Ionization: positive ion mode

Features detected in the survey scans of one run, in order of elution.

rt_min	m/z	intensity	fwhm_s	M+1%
7.04	533.808	3.1e3	3	-
7.05	514.332	1.5e4	3	65
7.05	531.307	9.6e3	3	62
7.05	526.183	1.7e4	3	-
7.05	303.191	7.7e3	4	48
7.05	528.918	7.4e3	2	-
7.05	273.670	6.7e3	3	-
7.05	291.646	5.4e3	3	-
7.05	794.992	4.8e3	3	87
7.05	177.958	4.3e3	6	-
7.05	610.329	4.1e3	4	-
7.06	530.378	2.3e4	4	-
7.06	627.469	2.3e4	3	29
7.06	184.073	1.2e4	5	-
7.06	370.367	9.4e3	4	-
7.06	283.175	5.0e3	3	-
7.06	283.661	5.0e3	4	32
7.06	839.521	4.5e3	3	88
7.06	388.204	3.3e3	5	43
7.06	797.032	3.0e3	3	110
7.06	552.330	1.4e4	3	44
7.06	805.026	1.4e4	3	86
7.06	535.356	1.3e4	3	93
7.06	554.334	1.1e4	3	60
7.06	626.302	1.1e4	4	22
7.06	294.188	1.0e4	4	50
7.06	808.025	8.2e3	3	65
7.06	311.163	8.1e3	4	35
7.06	536.810	6.5e3	4	-
7.06	375.216	4.1e3	3	55
7.06	546.898	3.7e3	3	-
7.06	619.296	3.2e3	4	47
7.06	580.290	3.2e3	5	-
7.06	847.514	3.1e3	3	94
7.07	646.278	1.6e4	5	45
7.07	592.346	1.3e4	4	34
7.07	332.627	8.5e3	4	29
7.07	283.179	4.9e3	3	-
7.07	585.829	4.5e3	3	-
7.07	312.162	4.2e3	4	-
7.07	324.639	3.4e3	4	-
7.07	571.308	3.3e3	3	69
7.07	323.638	1.8e4	5	33
7.07	625.314	1.7e4	5	-
7.07	512.414	1.1e4	3	24
7.07	630.303	5.8e3	5	-
7.07	661.451	3.7e3	5	75
7.07	333.622	3.5e3	4	39
7.07	669.424	3.2e3	3	49
7.08	600.404	8.6e3	3	28
7.08	614.337	8.3e3	4	-
7.08	315.651	7.0e3	5	42
7.08	735.417	6.0e3	4	38
7.08	622.385	3.2e3	3	-
7.08	299.655	3.1e3	5	-
7.08	533.285	2.1e4	11	-
7.08	442.390	9.5e3	3	24
7.08	275.128	4.4e3	5	-
7.09	486.451	3.0e3	3	-
7.09	468.390	8.8e3	4	27
7.09	473.344	5.3e3	4	-
7.10	488.358	2.2e4	8	-
7.10	549.251	1.3e4	10	-
7.10	429.318	8.1e3	4	-
7.10	396.383	6.0e3	3	26
7.10	534.287	4.9e3	7	-
7.10	258.133	3.4e3	3	-
7.10	445.337	3.0e3	10	-
7.11	424.364	4.6e3	3	25
7.11	407.336	4.3e3	3	-
7.11	385.292	7.0e3	4	24
7.11	535.328	3.5e3	2	72
7.12	217.104	4.8e3	7	-
7.13	273.646	1.8e4	3	29
7.13	363.311	5.0e3	4	-
7.13	297.239	3.9e3	4	-
7.13	239.969	3.6e3	7	-
7.13	367.320	1.6e4	3	22
7.13	490.330	1.5e4	3	23
7.13	508.572	1.2e4	3	-
7.13	503.244	9.7e3	3	-
7.13	341.266	8.3e3	2	-
7.14	669.424	3.1e3	3	-
7.14	304.656	3.0e3	4	-
7.15	588.341	1.1e4	3	30
7.15	513.296	9.1e3	3	28
7.15	425.266	7.5e3	3	28
7.15	286.681	6.1e3	4	46
7.15	336.647	5.3e3	4	23
7.15	657.345	4.9e3	4	28
7.15	569.357	4.4e3	3	62
7.15	295.680	4.1e3	3	-
7.15	403.282	4.0e3	3	-
7.15	572.613	3.8e3	2	-
7.15	311.257	3.5e3	4	-
7.15	550.810	6.2e3	3	-
7.15	651.329	5.2e3	4	42
7.16	634.339	1.8e4	3	32
7.16	618.363	3.5e3	4	45
7.17	239.966	3.5e3	3	-
7.17	261.130	4.0e3	7	-
7.18	184.003	4.3e3	2	-
7.18	472.362	3.9e3	9	-
7.18	362.241	3.0e3	9	-
7.19	341.305	1.4e4	11	-
7.19	229.142	4.0e3	12	-
7.19	273.914	2.9e3	5	-
7.19	564.262	1.0e4	11	-
7.19	354.292	4.1e3	3	-
7.19	357.137	3.0e3	43	-
7.20	548.295	1.9e4	11	-
7.20	359.150	8.0e3	3	23
7.20	409.163	3.0e3	3	-
7.21	282.635	8.7e3	9	47
7.21	285.221	5.9e3	3	21
7.21	325.199	4.2e3	3	-
7.21	811.598	3.7e3	13	71
7.21	357.144	3.2e3	3	-
7.22	484.250	1.2e4	4	-
7.22	798.537	1.0e4	4	36
7.22	567.271	6.9e3	4	-
7.22	261.646	6.2e3	4	-
7.22	768.580	5.8e3	5	44
7.22	300.289	5.7e3	3	-
7.22	893.556	5.5e3	4	49
7.22	807.570	3.9e3	4	-
7.22	271.616	3.8e3	5	-
7.22	565.264	3.4e3	8	-
7.22	865.518	3.2e3	4	-
7.22	741.531	3.2e3	5	67
7.22	604.202	3.1e3	5	39
7.22	867.541	1.9e4	4	40
7.22	735.416	1.6e4	3	42
7.22	550.282	1.4e4	3	-
7.22	448.318	1.1e4	4	-
7.22	450.329	7.9e3	4	25
7.22	502.260	7.7e3	4	-
7.22	931.648	4.9e3	3	48
7.22	835.662	4.7e3	4	51
7.23	445.269	1.9e4	4	20
7.23	312.325	1.2e4	4	20
7.23	253.652	9.7e3	4	-
7.23	969.595	9.7e3	3	47
7.23	488.538	7.9e3	3	-
7.23	392.290	7.6e3	4	20
7.23	478.327	6.6e3	12	-
7.23	467.938	5.6e3	3	-
7.23	265.166	4.3e3	4	45
7.23	824.555	3.8e3	6	44
7.23	504.778	3.4e3	3	32
7.23	472.342	3.1e3	2	-
7.23	666.473	3.1e3	20	-
7.23	244.651	3.0e3	3	-
7.23	865.529	3.0e3	4	71
7.23	832.577	2.9e3	3	47
7.24	522.247	2.1e4	4	28
7.24	534.300	9.6e3	4	38
7.24	463.251	5.0e3	3	-
7.24	632.431	4.7e3	5	65
7.24	477.315	4.5e3	3	55
7.24	274.171	3.4e3	2	-
7.24	723.494	3.0e3	7	-
7.24	530.359	2.0e4	4	22
7.24	294.619	3.0e3	3	-
7.25	733.402	6.1e3	3	42
7.25	473.299	5.7e3	3	-
7.25	388.393	5.3e3	4	32
7.25	507.334	5.1e3	3	57
7.25	273.663	3.5e3	4	-
7.25	365.319	3.3e3	9	37
7.25	767.406	3.6e3	3	35
7.25	516.397	3.0e3	3	-
7.26	379.283	8.3e3	3	24
7.26	401.265	7.2e3	4	26
7.26	510.622	7.0e3	3	-
7.26	209.119	3.1e3	3	-
7.26	274.673	1.6e4	4	30
7.26	374.300	4.1e3	4	30
7.26	594.342	3.7e3	4	34
7.27	487.111	4.4e3	3	31
7.27	445.121	4.1e3	3	-
7.27	282.281	4.1e3	3	-
7.27	485.113	1.9e4	3	-
7.27	486.109	6.6e3	3	-
7.27	217.104	4.9e3	1	-
7.27	258.130	3.5e3	23	-
7.29	279.233	1.5e4	6	18
7.29	317.179	5.8e3	3	25
7.29	496.339	4.7e3	4	-
7.29	335.149	3.3e3	7	-
7.29	538.386	6.9e3	4	25
7.29	504.398	3.6e3	3	35
7.30	450.295	4.1e3	1	-
7.30	229.139	3.9e3	6	-
7.31	751.413	1.4e4	3	37
7.31	265.650	6.9e3	3	-
7.31	744.562	3.1e3	12	-
7.31	508.304	7.5e3	5	-
7.31	530.292	4.8e3	3	25
7.31	487.246	3.5e3	4	-
